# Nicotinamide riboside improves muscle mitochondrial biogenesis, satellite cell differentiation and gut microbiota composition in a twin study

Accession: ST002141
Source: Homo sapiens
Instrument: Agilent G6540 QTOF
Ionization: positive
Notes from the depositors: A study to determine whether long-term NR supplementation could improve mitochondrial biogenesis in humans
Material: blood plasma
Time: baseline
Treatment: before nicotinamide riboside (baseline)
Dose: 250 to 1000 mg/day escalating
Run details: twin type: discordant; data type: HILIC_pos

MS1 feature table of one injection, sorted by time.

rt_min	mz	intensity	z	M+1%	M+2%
4.61	358.093	6.4e2	-	-	-
4.61	453.398	5.7e2	-	-	-
4.61	392.288	5.6e2	-	-	-
4.61	243.206	5.3e2	-	-	-
4.61	282.280	4.9e2	-	-	-
4.61	538.537	4.6e2	-	-	-
4.61	203.063	4.3e2	-	-	-
4.61	237.233	4.3e2	-	-	-
4.61	196.143	3.9e2	-	-	-
4.62	103.955	2.1e3	-	-	-
4.62	130.050	8.7e2	-	-	-
4.62	428.382	5.9e2	-	-	-
4.62	224.179	4.2e2	-	-	-
4.62	383.389	4.1e2	-	-	-
4.62	309.226	4.0e2	-	-	-
4.63	210.160	7.8e2	-	-	-
4.63	223.154	6.1e2	-	-	-
4.63	615.487	4.7e2	-	-	-
4.64	224.128	1.3e3	-	-	-
4.64	382.381	1.2e3	-	-	-
4.64	109.076	7.0e2	-	-	-
4.64	377.329	6.6e2	-	-	-
4.64	162.124	5.3e2	-	-	-
4.64	391.342	4.7e2	-	-	-
4.64	300.201	4.0e2	-	-	-
4.64	319.284	3.9e2	-	-	-
4.65	241.155	9.4e2	-	-	-
4.65	222.113	7.3e2	-	-	-
4.65	378.325	6.2e2	-	-	-
4.65	213.196	4.5e2	-	-	-
4.65	209.138	3.9e2	-	-	-
4.66	174.124	6.5e2	-	-	-
4.66	199.128	6.0e2	-	-	-
4.66	708.502	4.5e2	-	-	-
4.67	413.268	9.8e2	-	-	-
4.68	250.179	7.6e2	-	-	-
4.68	450.320	4.5e2	-	-	-
4.69	1315.746	1.1e3	-	-	-
4.69	1213.264	7.6e2	-	-	-
4.69	1451.719	6.7e2	-	-	-
4.70	1043.800	1.1e3	1	38	-
4.70	1552.699	9.0e2	-	-	-
4.70	531.385	7.2e2	-	-	-
4.70	385.291	6.3e2	-	-	-
4.71	132.003	2.2e3	-	-	-
4.71	443.333	1.2e3	-	-	-
4.71	457.347	8.3e2	-	-	-
4.71	429.319	7.2e2	-	-	-
4.71	1485.218	6.0e2	-	-	-
4.72	1179.773	9.7e2	-	-	-
4.72	487.357	9.1e2	-	-	-
4.72	413.322	8.1e2	-	-	-
4.72	668.869	4.9e2	-	-	-
4.72	1383.232	4.8e2	-	-	-
4.72	160.968	4.7e2	-	-	-
4.72	1281.750	4.1e2	-	-	-
4.73	304.100	1.8e3	-	-	-
4.73	65.019	1.0e3	-	-	-
4.73	501.374	6.0e2	-	-	-
4.73	907.318	5.4e2	2	165	-
4.73	1247.256	5.2e2	-	-	-
4.73	106.045	4.5e2	-	-	-
4.73	89.290	4.2e2	-	-	-
4.73	102.228	4.0e2	-	-	-
4.75	804.841	8.5e2	-	-	-
4.75	92.980	6.4e2	-	-	-
4.75	1587.192	5.2e2	-	-	-
4.75	873.335	5.1e2	-	-	-
4.75	77.071	4.9e2	-	-	-
4.75	736.851	4.8e2	-	-	-
4.75	261.129	4.6e2	-	-	-
4.75	55.076	4.4e2	-	-	-
4.75	444.337	4.1e2	-	-	-
4.76	399.306	1.2e3	-	-	-
4.76	1145.276	6.3e2	-	-	-
4.76	1417.225	6.2e2	-	-	-
4.76	941.319	4.9e2	-	-	-
4.77	140.069	1.7e3	-	-	-
4.77	1008.802	1.2e3	-	-	-
4.77	1144.777	1.1e3	1	27	-
4.77	975.812	1.1e3	-	-	-
4.77	1179.270	6.1e2	-	-	-
4.77	1009.305	4.8e2	-	-	-
4.77	65.606	4.3e2	-	-	-
4.78	212.141	6.3e2	-	-	-
4.78	369.297	6.1e2	-	-	-
4.78	54.925	5.9e2	-	-	-
4.78	1349.236	5.7e2	2	90	-
4.78	1451.218	5.4e2	-	-	-
4.78	341.266	5.2e2	-	-	-
4.78	1112.784	4.6e2	-	-	-
4.78	636.876	4.6e2	-	-	-
4.79	1586.692	2.0e3	1	43	17
4.79	140.068	1.6e3	-	-	-
4.79	1212.762	1.4e3	1	20	-
4.79	1348.736	1.2e3	1	43	-
4.79	217.105	1.1e3	-	-	-
4.79	1280.751	1.1e3	-	-	-
4.79	355.280	1.0e3	-	-	-
4.79	1484.717	1.0e3	1	39	-
4.79	1043.294	7.3e2	-	-	-
4.79	1519.207	6.5e2	2	143	-
4.79	975.306	5.2e2	-	-	-
4.79	359.123	4.4e2	-	-	-
4.79	1241.747	4.3e2	-	-	-
4.80	940.815	1.3e3	-	-	-
4.80	1076.793	1.3e3	1	34	-
4.80	1416.725	1.0e3	1	31	-
4.80	872.830	9.8e2	-	-	-
4.80	1077.295	6.3e2	2	67	-
4.80	1315.241	5.9e2	-	-	-
4.80	559.512	5.0e2	-	-	-
4.80	322.285	4.5e2	-	-	-
4.80	142.098	4.1e2	-	-	-
4.81	173.079	1.6e3	-	-	-
4.81	1111.284	5.2e2	-	-	-
4.81	143.117	4.9e2	-	-	-
4.81	90.935	4.7e2	-	-	-
4.82	364.338	6.3e2	-	-	-
4.82	208.134	5.6e2	-	-	-
4.82	215.124	5.0e2	-	-	-
4.83	103.955	1.8e3	-	-	-
4.84	964.786	6.5e2	-	-	-
4.84	557.447	4.9e2	-	-	-
4.84	880.826	4.8e2	-	-	-
4.84	587.549	4.2e2	-	-	-
4.85	255.098	1.2e3	-	-	-
4.85	896.797	9.7e2	-	-	-
4.85	1100.762	7.0e2	-	-	-
4.85	1168.756	6.8e2	-	-	-
4.85	1236.740	6.1e2	-	-	-
4.85	948.816	6.1e2	-	-	-
4.85	1220.769	5.7e2	-	-	-
4.85	363.934	4.4e2	-	-	-
4.85	1440.700	4.2e2	-	-	-
4.85	1126.779	4.0e2	-	-	-
4.86	198.127	1.8e3	-	-	-
4.86	250.179	9.3e2	-	-	-
4.86	540.890	8.7e2	-	-	-
4.86	1032.778	7.9e2	-	-	-
4.86	1304.728	6.5e2	-	-	-
4.86	243.290	5.2e2	-	-	-
4.86	744.852	5.2e2	-	-	-
4.86	210.160	4.8e2	-	-	-
4.86	1152.777	4.7e2	-	-	-
4.86	830.809	4.4e2	-	-	-
4.86	615.489	4.1e2	-	-	-
4.86	171.149	3.9e2	-	-	-
4.87	692.836	1.2e3	-	-	-
4.87	1372.710	5.2e2	-	-	-
4.87	694.836	5.1e2	-	-	-
4.87	131.164	5.1e2	-	-	-
4.87	136.112	4.7e2	-	-	-
4.87	1016.806	4.4e2	-	-	-
4.88	251.184	5.6e2	-	-	-
4.88	626.847	3.9e2	-	-	-
4.88	601.472	3.9e2	-	-	-
4.89	194.023	1.9e3	-	-	-
4.89	329.996	1.3e3	-	-	-
4.89	160.097	1.3e3	-	-	-
4.89	133.031	1.1e3	-	-	-
4.89	601.944	1.1e3	-	-	-
4.89	406.328	1.0e3	-	-	-
4.89	669.934	1.0e3	-	-	-
4.89	104.053	9.3e2	-	-	-
4.89	828.809	8.6e2	-	-	-
4.89	533.961	8.5e2	-	-	-
4.89	805.911	7.8e2	-	-	-
4.89	941.892	7.0e2	-	-	-
4.89	273.166	5.4e2	-	-	-
4.89	125.032	5.3e2	-	-	-
4.89	193.142	4.9e2	-	-	-
4.89	300.201	4.7e2	-	-	-
4.89	162.128	4.7e2	-	-	-
4.89	218.920	4.3e2	-	-	-
4.90	397.983	1.2e3	-	-	-
4.90	142.097	6.5e2	-	-	-
4.90	199.130	6.5e2	-	-	-
4.90	266.227	4.9e2	-	-	-
4.90	1009.864	4.3e2	-	-	-
4.90	354.894	4.0e2	-	-	-
4.90	762.820	4.0e2	-	-	-
4.91	608.878	1.2e3	-	-	-
4.91	1032.770	7.6e2	-	-	-
4.91	395.360	7.2e2	-	-	-
4.91	391.340	5.9e2	-	-	-
4.91	144.102	5.7e2	-	-	-
4.91	425.365	5.3e2	-	-	-
4.91	195.186	5.2e2	-	-	-
4.91	237.170	4.3e2	-	-	-
4.92	145.985	6.6e2	-	-	-
4.92	174.125	6.6e2	-	-	-
4.92	694.831	6.6e2	-	-	-
4.92	966.786	4.8e2	-	-	-
4.92	215.135	4.7e2	-	-	-
4.92	513.418	4.6e2	-	-	-
4.92	336.310	4.4e2	-	-	-
4.92	898.796	4.3e2	-	-	-
4.93	760.821	1.1e3	-	-	-
4.93	380.338	1.0e3	-	-	-
4.93	624.848	9.6e2	-	-	-
4.93	450.318	6.5e2	-	-	-
4.93	818.781	4.5e2	-	-	-
4.94	452.394	1.3e3	-	-	-
4.94	420.885	1.2e3	-	-	-
4.94	488.873	1.2e3	-	-	-
4.94	556.442	9.5e2	-	-	-
4.94	1100.756	5.9e2	-	-	-
4.94	422.885	4.5e2	-	-	-
4.94	259.152	4.3e2	-	-	-
4.94	644.493	4.2e2	-	-	-
4.94	537.536	4.0e2	-	-	-
4.95	105.954	9.8e2	-	-	-
4.95	676.863	5.2e2	-	-	-
4.95	363.312	4.1e2	-	-	-
4.95	341.266	3.9e2	-	-	-
4.95	682.805	3.9e2	-	-	-
4.96	526.431	2.0e3	1	39	-
4.96	556.860	1.2e3	-	-	-
4.96	391.282	6.3e2	-	-	-
4.96	122.053	4.7e2	-	-	-
4.96	361.325	4.7e2	-	-	-
4.96	707.483	4.6e2	-	-	-
4.97	352.897	1.1e3	-	-	-
4.97	546.831	4.8e2	-	-	-
4.97	333.298	4.5e2	-	-	-
4.97	109.076	4.4e2	-	-	-
4.97	614.821	4.4e2	-	-	-
4.97	144.062	4.0e2	-	-	-
4.97	414.267	3.9e2	-	-	-
4.98	146.980	2.1e3	-	-	-
4.98	570.457	1.7e3	-	-	-
4.98	376.312	5.1e2	-	-	-
4.98	171.149	4.5e2	-	-	-
4.98	156.114	4.4e2	-	-	-
4.98	407.334	4.3e2	-	-	-
4.99	216.923	2.0e3	-	-	-
4.99	360.324	9.9e2	-	-	-
4.99	242.156	4.6e2	-	-	-
5.00	132.102	1.3e3	-	-	-
5.00	558.857	7.1e2	-	-	-
5.00	377.327	6.3e2	-	-	-
5.00	234.221	4.3e2	-	-	-
5.01	707.492	6.6e2	-	-	-
5.01	395.356	6.3e2	-	-	-
5.01	541.451	5.4e2	-	-	-
5.02	408.368	1.4e3	-	-	-
5.02	226.159	9.8e2	-	-	-
5.02	336.311	5.0e2	-	-	-
5.03	234.982	9.4e2	-	-	-
5.03	483.408	9.4e2	-	-	-
5.03	360.928	7.6e2	-	-	-
5.03	370.955	7.5e2	-	-	-
5.03	272.232	4.9e2	-	-	-
5.03	215.140	4.8e2	-	-	-
5.03	560.968	4.7e2	-	-	-
5.04	280.987	2.2e3	-	-	-
5.04	259.005	1.8e3	-	-	-
5.04	460.967	1.0e3	-	-	-
5.04	270.958	8.6e2	-	-	-
5.04	538.984	7.4e2	-	-	-
5.04	594.023	5.9e2	-	-	-
5.04	326.992	5.8e2	-	-	-
5.04	311.255	4.2e2	-	-	-
5.04	462.967	4.1e2	-	-	-
5.05	178.086	2.0e3	-	-	-
5.05	783.028	1.7e3	-	-	-
5.05	348.973	9.6e2	-	-	-
5.05	470.996	8.6e2	-	-	-
5.05	250.177	7.1e2	-	-	-
5.05	289.293	4.9e2	-	-	-
5.05	600.462	4.2e2	-	-	-
5.06	284.295	1.1e3	-	-	-
5.06	571.462	5.6e2	-	-	-
5.07	382.379	1.2e3	-	-	-
5.08	394.352	2.3e3	-	-	-
5.08	180.050	1.3e3	-	-	-
5.08	105.954	1.0e3	-	-	-
5.08	364.341	9.0e2	-	-	-
5.08	158.068	8.2e2	-	-	-
5.08	199.129	7.1e2	-	-	-
5.08	210.160	4.9e2	-	-	-
5.08	157.134	4.7e2	-	-	-
5.08	659.513	4.0e2	-	-	-
5.09	338.342	2.2e3	-	-	-
5.09	496.421	1.4e3	-	-	-
5.09	378.326	6.6e2	-	-	-
5.09	237.233	5.5e2	-	-	-
5.09	672.526	4.6e2	-	-	-
5.09	202.030	4.2e2	-	-	-
5.09	316.318	3.9e2	-	-	-
5.10	225.131	5.3e2	-	-	-
5.10	435.318	4.9e2	-	-	-
5.10	537.538	4.7e2	-	-	-
5.10	311.314	4.5e2	-	-	-
5.11	128.082	4.4e2	-	-	-
5.12	140.068	1.5e3	-	-	-
5.12	55.054	9.0e2	-	-	-
5.12	131.082	6.7e2	-	-	-
5.12	395.352	5.9e2	-	-	-
5.12	288.087	4.3e2	-	-	-
5.12	224.096	4.3e2	-	-	-
5.12	384.347	4.2e2	-	-	-
5.13	359.123	1.5e3	-	-	-
5.13	60.080	1.4e3	-	-	-
5.13	284.910	1.1e3	-	-	-
5.13	103.039	8.2e2	-	-	-
5.13	200.068	8.0e2	-	-	-
5.13	431.982	4.2e2	-	-	-
5.14	296.009	1.8e3	-	-	-
5.14	228.022	1.1e3	-	-	-
5.14	363.995	7.4e2	-	-	-
5.14	386.123	7.4e2	-	-	-
5.14	599.236	6.0e2	-	-	-
5.14	702.535	4.5e2	-	-	-
5.14	219.990	4.0e2	-	-	-
5.15	430.161	1.7e3	-	-	-
5.15	158.091	7.4e2	-	-	-
5.15	217.993	7.1e2	-	-	-
5.15	226.161	6.7e2	-	-	-
5.15	778.518	3.9e2	-	-	-
5.16	219.026	7.8e2	-	-	-
5.16	215.138	7.6e2	-	-	-
5.17	663.454	6.7e2	1	60	-
5.18	139.123	1.2e3	-	-	-
5.18	312.327	4.9e2	-	-	-
5.19	119.016	1.2e3	-	-	-
5.19	136.044	6.2e2	-	-	-
5.19	513.422	5.7e2	-	-	-
5.19	628.497	5.3e2	-	-	-
5.19	212.174	4.1e2	-	-	-
5.20	336.314	5.5e2	-	-	-
5.20	497.424	5.2e2	-	-	-
5.21	540.447	1.0e3	-	-	-
5.21	600.467	6.6e2	-	-	-
5.21	195.188	4.4e2	-	-	-
5.21	125.031	4.0e2	-	-	-
5.22	382.378	8.4e2	-	-	-
5.22	256.174	5.1e2	-	-	-
5.23	322.285	5.4e2	-	-	-
5.23	141.104	4.3e2	-	-	-
5.24	435.322	5.6e2	-	-	-
5.25	266.171	8.0e2	-	-	-
5.26	195.184	4.7e2	-	-	-
5.26	131.081	4.5e2	-	-	-
5.28	208.133	7.7e2	-	-	-
5.28	414.267	7.7e2	-	-	-
5.28	559.517	6.0e2	-	-	-
5.28	156.948	5.2e2	-	-	-
5.28	145.985	4.3e2	-	-	-
5.30	336.310	5.7e2	-	-	-
5.30	157.170	4.1e2	-	-	-
5.31	468.389	1.5e3	-	-	-
5.31	265.114	5.4e2	-	-	-
5.31	425.366	4.6e2	-	-	-
5.31	226.190	4.2e2	-	-	-
5.31	158.092	4.0e2	-	-	-
5.32	79.989	7.6e2	-	-	-
5.33	119.050	1.2e3	-	-	-
5.33	386.126	8.1e2	-	-	-
5.33	114.055	6.1e2	-	-	-
5.33	528.197	4.9e2	-	-	-
5.33	569.381	4.9e2	-	-	-
5.33	289.072	4.8e2	-	-	-
5.34	359.125	2.1e3	-	-	-
5.34	123.045	1.6e3	-	-	-
5.34	416.146	1.2e3	1	34	-
5.34	599.236	9.3e2	-	-	-
5.34	129.102	7.5e2	-	-	-
5.34	432.122	6.2e2	-	-	-
5.34	457.160	5.9e2	-	-	-
5.34	284.004	4.7e2	-	-	-
5.34	330.101	4.5e2	-	-	-
5.35	294.033	5.7e2	-	-	-
5.35	446.133	4.4e2	-	-	-
5.35	432.159	4.2e2	-	-	-
5.35	333.297	4.0e2	-	-	-
5.35	141.101	3.8e2	-	-	-
5.36	413.266	1.9e3	-	-	-
5.36	229.153	5.8e2	-	-	-
5.36	265.118	4.6e2	-	-	-
5.36	497.425	4.6e2	-	-	-
5.37	288.089	6.5e2	-	-	-
5.37	143.117	6.5e2	-	-	-
5.37	211.068	5.8e2	-	-	-
5.37	266.220	4.7e2	-	-	-
5.37	412.084	4.7e2	-	-	-
5.38	685.435	8.9e2	-	-	-
5.38	377.324	8.1e2	-	-	-
5.38	82.945	7.6e2	-	-	-
5.38	155.080	6.1e2	-	-	-
5.38	450.319	6.0e2	-	-	-
5.38	171.186	4.9e2	-	-	-
5.38	210.160	4.2e2	-	-	-
5.39	276.145	1.3e3	-	-	-
5.39	512.415	1.2e3	-	-	-
5.39	431.163	8.1e2	-	-	-
5.39	224.097	5.5e2	-	-	-
5.39	186.124	4.4e2	-	-	-
5.40	193.142	9.7e2	-	-	-
